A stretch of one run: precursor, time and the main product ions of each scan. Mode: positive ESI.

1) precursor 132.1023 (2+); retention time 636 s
(132.102 55)
(115.076 36)
(114.092 59)
(114.055 45)
(97.065 28)
(86.097 57)
(86.061 60)
(70.066 84)
(69.071 100)
(58.066 29)

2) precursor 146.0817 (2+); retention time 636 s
(146.082 21)
(128.071 7)
(100.076 13)
(87.045 100)
(82.066 12)
(60.082 58)
(55.055 5)

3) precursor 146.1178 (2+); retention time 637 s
(146.118 100)
(128.071 4)
(100.076 8)
(87.045 47)
(82.066 9)
(60.082 27)
(58.066 2)
(55.055 3)

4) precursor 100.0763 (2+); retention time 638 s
(100.076 100)
(83.086 1)
(82.066 3)
(72.082 1)
(56.050 12)
(55.055 1)

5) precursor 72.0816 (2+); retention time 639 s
(72.082 100)

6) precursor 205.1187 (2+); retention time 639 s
(205.118 6)
(187.108 100)
(170.081 23)
(142.086 22)
(141.102 58)
(128.071 28)
(100.076 6)
(82.066 38)
(56.051 9)
(55.055 14)

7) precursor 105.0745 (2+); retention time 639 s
(105.075 90)
(87.064 100)
(86.653 41)
(86.549 33)
(86.504 38)
(86.367 36)
(79.357 37)
(79.301 34)
(79.283 34)
(58.038 39)

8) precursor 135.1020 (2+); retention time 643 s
(132.435 11)
(112.040 100)
(100.053 9)
(96.227 8)
(79.675 8)
(76.287 8)
(73.066 36)
(64.417 9)
(59.050 32)
(58.935 8)

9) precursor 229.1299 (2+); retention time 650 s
(229.130 75)
(184.109 2)
(116.071 29)
(114.067 100)
(86.072 6)
(70.066 70)

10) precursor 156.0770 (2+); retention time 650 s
(156.077 37)
(110.072 100)
(95.061 7)
(93.045 10)
(83.061 16)
(82.053 5)

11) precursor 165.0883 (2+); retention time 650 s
(165.088 47)
(118.080 100)
(102.072 8)
(100.056 10)
(89.069 19)
(88.061 6)
(60.058 3)

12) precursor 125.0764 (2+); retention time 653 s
(125.076 11)
(107.066 32)
(89.056 4)
(81.034 2)
(78.068 100)
(60.057 65)

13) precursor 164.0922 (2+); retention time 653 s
(164.091 12)
(146.081 100)
(129.055 15)
(128.071 20)
(118.035 10)
(117.083 8)
(117.075 13)
(111.044 8)
(100.025 22)
(81.034 12)

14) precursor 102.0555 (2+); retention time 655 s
(107.875 3)
(102.056 18)
(96.220 3)
(87.379 4)
(84.045 10)
(83.530 3)
(79.994 3)
(79.951 3)
(76.651 3)
(56.050 100)

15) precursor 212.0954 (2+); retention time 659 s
(212.095 100)
(168.069 1)
(166.098 1)
(123.011 3)
(109.077 1)
(90.092 3)
(88.076 1)
(72.082 4)
(59.050 1)
(58.066 4)

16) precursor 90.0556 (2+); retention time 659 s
(90.056 43)
(86.956 10)
(79.559 10)
(79.544 12)
(79.529 10)
(76.196 10)
(73.085 100)
(73.055 10)
(72.082 100)
(70.695 10)

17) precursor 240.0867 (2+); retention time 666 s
(240.085 17)
(140.034 100)
(112.040 28)
(101.060 20)
(83.050 2)
(55.055 13)

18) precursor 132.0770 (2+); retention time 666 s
(132.077 21)
(114.056 3)
(90.056 25)
(86.097 4)
(86.061 100)
(68.050 39)
(58.066 3)

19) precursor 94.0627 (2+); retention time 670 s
(95.815 15)
(94.062 100)
(87.361 17)
(79.944 26)
(77.938 16)
(73.447 16)
(70.692 16)
(64.991 16)
(64.411 15)
(58.932 16)

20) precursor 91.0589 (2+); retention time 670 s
(107.878 19)
(96.224 20)
(91.059 100)
(80.084 22)
(80.012 20)
(80.007 19)
(76.739 21)
(73.575 30)
(73.484 22)
(54.127 20)

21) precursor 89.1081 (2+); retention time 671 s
(72.082 100)

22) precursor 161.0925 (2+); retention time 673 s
(161.092 8)
(144.066 100)
(143.082 11)
(125.072 4)
(102.056 4)
(101.072 32)
(98.061 38)
(68.050 8)
(56.051 6)

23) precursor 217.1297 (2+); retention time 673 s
(217.130 100)
(200.103 16)
(175.120 5)
(158.081 18)
(157.097 8)
(116.071 5)
(115.087 5)
(112.087 4)
(71.050 5)
(70.066 30)

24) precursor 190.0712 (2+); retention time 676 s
(172.061 7)
(148.061 22)
(144.066 6)
(130.050 100)
(102.055 12)
(84.045 50)
(56.050 3)

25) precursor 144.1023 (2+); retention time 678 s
(144.102 100)
(126.092 18)
(109.065 3)
(108.081 7)
(98.072 2)
(98.061 4)
(97.065 4)
(82.066 10)
(81.071 4)
(80.050 6)

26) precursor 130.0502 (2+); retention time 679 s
(130.050 25)
(84.081 5)
(84.045 100)
(56.050 6)

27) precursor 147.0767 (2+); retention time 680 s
(130.050 86)
(129.075 22)
(123.965 10)
(112.048 14)
(111.064 15)
(101.072 8)
(84.045 100)
(83.069 6)
(82.038 14)
(56.050 6)

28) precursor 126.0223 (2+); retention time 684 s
(126.022 100)
(108.996 2)
(108.012 43)

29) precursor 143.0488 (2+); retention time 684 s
(126.022 100)
(125.006 19)
(120.563 19)
(120.045 44)
(94.042 15)
(91.068 18)
(87.006 21)
(86.977 16)
(83.156 14)
(79.558 14)

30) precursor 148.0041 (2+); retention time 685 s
(148.004 13)
(131.054 17)
(130.086 27)
(130.050 22)
(102.056 19)
(88.040 100)
(86.061 24)
(85.048 15)
(84.045 68)
(56.050 8)

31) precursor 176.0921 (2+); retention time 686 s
(176.092 100)
(158.081 9)
(140.071 2)
(114.055 21)
(95.050 2)
(94.066 2)
(83.903 1)
(79.055 3)
(68.050 12)
(67.055 1)

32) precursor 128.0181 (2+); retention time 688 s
(128.018 100)
(110.061 8)
(110.008 48)
(108.012 2)
(96.220 2)
(86.061 3)
(82.893 2)
(82.066 15)
(81.034 2)
(80.050 3)

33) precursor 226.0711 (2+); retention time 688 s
(226.071 57)
(131.090 68)
(131.034 6)
(130.087 58)
(97.048 20)
(96.045 79)
(85.085 73)
(85.029 23)
(84.082 100)
(56.050 8)

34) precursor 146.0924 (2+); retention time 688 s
(146.093 100)
(128.082 9)
(128.071 16)
(111.045 11)
(110.060 8)
(104.071 11)
(87.045 40)
(86.061 32)
(81.034 14)
(60.057 9)

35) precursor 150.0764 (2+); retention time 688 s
(150.076 73)
(132.066 50)
(114.055 9)
(104.071 100)
(86.061 82)
(72.045 7)
(69.034 2)
(68.050 5)
(58.030 9)
(56.050 16)

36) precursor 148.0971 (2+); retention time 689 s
(148.097 100)
(131.054 25)
(130.087 32)
(130.050 19)
(102.055 16)
(88.040 30)
(86.061 29)
(85.048 29)
(84.045 62)
(68.050 13)

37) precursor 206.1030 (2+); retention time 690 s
(206.102 100)
(188.092 16)
(170.081 13)
(134.060 2)
(122.061 4)
(120.548 2)
(110.060 5)
(80.055 2)
(80.050 6)
(60.045 5)

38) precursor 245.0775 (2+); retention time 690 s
(245.077 35)
(227.066 19)
(199.071 11)
(181.061 10)
(134.045 100)
(88.040 14)
(86.061 14)
(84.045 83)
(74.025 14)
(70.066 9)

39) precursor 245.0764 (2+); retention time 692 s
(245.077 33)
(227.066 18)
(199.072 11)
(181.061 12)
(134.045 100)
(88.040 18)
(86.061 12)
(84.045 87)
(74.024 13)
(70.066 8)

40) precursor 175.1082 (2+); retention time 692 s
(175.107 28)
(158.081 38)
(157.097 34)
(140.071 9)
(139.087 14)
(116.071 20)
(115.087 100)
(112.076 10)
(71.050 9)
(70.066 73)

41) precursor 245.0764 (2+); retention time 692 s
(245.077 33)
(227.066 16)
(199.072 12)
(181.061 10)
(134.045 100)
(116.035 8)
(88.040 13)
(86.061 14)
(84.045 80)
(74.024 12)

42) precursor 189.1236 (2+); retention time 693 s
(189.124 55)
(172.097 10)
(171.113 7)
(153.102 5)
(147.113 14)
(130.087 18)
(129.103 62)
(126.091 7)
(84.082 100)
(56.050 4)

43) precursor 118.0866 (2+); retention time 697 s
(118.087 16)
(101.060 100)
(100.076 36)
(83.050 17)
(82.066 2)
(72.082 19)
(59.050 13)
(56.050 38)
(55.055 55)

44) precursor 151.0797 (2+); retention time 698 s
(151.080 84)
(133.069 30)
(115.059 11)
(105.075 100)
(104.071 28)
(87.064 77)
(86.061 26)
(58.030 6)
(57.054 12)
(56.050 7)

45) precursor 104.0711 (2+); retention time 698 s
(104.071 33)
(100.260 6)
(87.045 66)
(86.061 100)
(73.202 8)
(69.034 19)
(68.050 21)
(58.066 23)
(58.030 20)
(56.050 40)

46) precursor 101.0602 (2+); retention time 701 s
(101.060 41)
(83.050 18)
(59.050 28)
(57.054 4)
(56.050 3)
(55.055 100)

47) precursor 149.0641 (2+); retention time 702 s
(149.064 14)
(131.054 32)
(120.045 4)
(103.059 29)
(102.055 9)
(94.042 10)
(85.048 100)
(84.045 28)
(79.313 4)
(57.054 4)

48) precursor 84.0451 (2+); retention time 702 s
(94.901 2)
(86.595 2)
(86.467 2)
(84.045 100)
(79.254 2)
(79.115 2)
(79.091 2)
(77.941 2)
(72.662 2)
(56.050 43)

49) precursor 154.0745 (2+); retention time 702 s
(154.074 13)
(136.064 40)
(107.066 34)
(89.056 100)
(60.057 9)

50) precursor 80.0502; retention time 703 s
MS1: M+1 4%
(80.050 100)
(53.040 2)

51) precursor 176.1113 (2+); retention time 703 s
(159.085 48)
(158.101 34)
(130.098 26)
(117.075 22)
(116.091 100)
(115.087 36)
(114.055 16)
(71.069 61)
(71.050 28)
(70.066 62)

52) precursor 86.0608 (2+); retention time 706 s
(86.061 65)
(69.034 100)
(68.050 6)
(58.030 4)
(56.050 5)

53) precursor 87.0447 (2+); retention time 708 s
(92.115 2)
(87.045 100)
(84.057 2)
(80.518 2)
(80.443 2)
(73.920 2)
(73.882 3)
(70.934 2)
(70.038 9)
(62.952 2)

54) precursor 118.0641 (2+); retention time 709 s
(101.060 100)
(100.076 33)
(83.050 21)
(82.066 4)
(72.082 4)
(59.050 16)
(56.050 43)
(55.055 60)

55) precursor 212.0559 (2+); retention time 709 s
(212.057 100)
(168.067 5)
(166.050 6)
(123.011 5)
(122.060 4)
(96.045 24)
(90.092 6)
(88.076 5)
(72.082 7)
(58.066 8)

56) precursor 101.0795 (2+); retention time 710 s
(83.050 19)
(59.050 34)
(57.054 3)
(56.050 2)
(55.055 100)
(53.040 2)

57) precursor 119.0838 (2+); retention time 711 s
(102.064 100)
(101.080 33)
(101.060 7)
(84.053 19)
(60.053 9)
(59.050 7)
(57.054 27)
(56.059 44)
(56.050 17)
(55.055 16)

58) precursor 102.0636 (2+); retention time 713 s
(102.064 50)
(84.053 20)
(84.045 8)
(60.053 23)
(59.050 15)
(56.059 100)
(55.055 26)

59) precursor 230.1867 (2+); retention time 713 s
(230.187 100)
(213.160 3)
(114.092 4)
(100.076 55)
(72.082 2)
(72.045 4)
(58.066 2)

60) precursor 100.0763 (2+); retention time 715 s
(100.076 51)
(82.066 5)
(72.082 15)
(57.034 5)
(56.050 100)

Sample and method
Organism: Homo sapiens
MS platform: Thermo Q Exactive HF hybrid Orbitrap
Preparation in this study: Stool polar metabolite extraction at 10 mg/mL; HILIC (SeQuant ZIC-pHILIC) LC-MS/MS on Thermo Q Exactive HF with data-dependent acquisition.
Time: infancy
Material: feces
Clinical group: not peanut allergic (tolerant)
This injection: chromatography: HILIC; SeQuant ZIC-pHILIC (150 x 2.1 mm,5um); allergic infant: Tolerant infant
Dataset: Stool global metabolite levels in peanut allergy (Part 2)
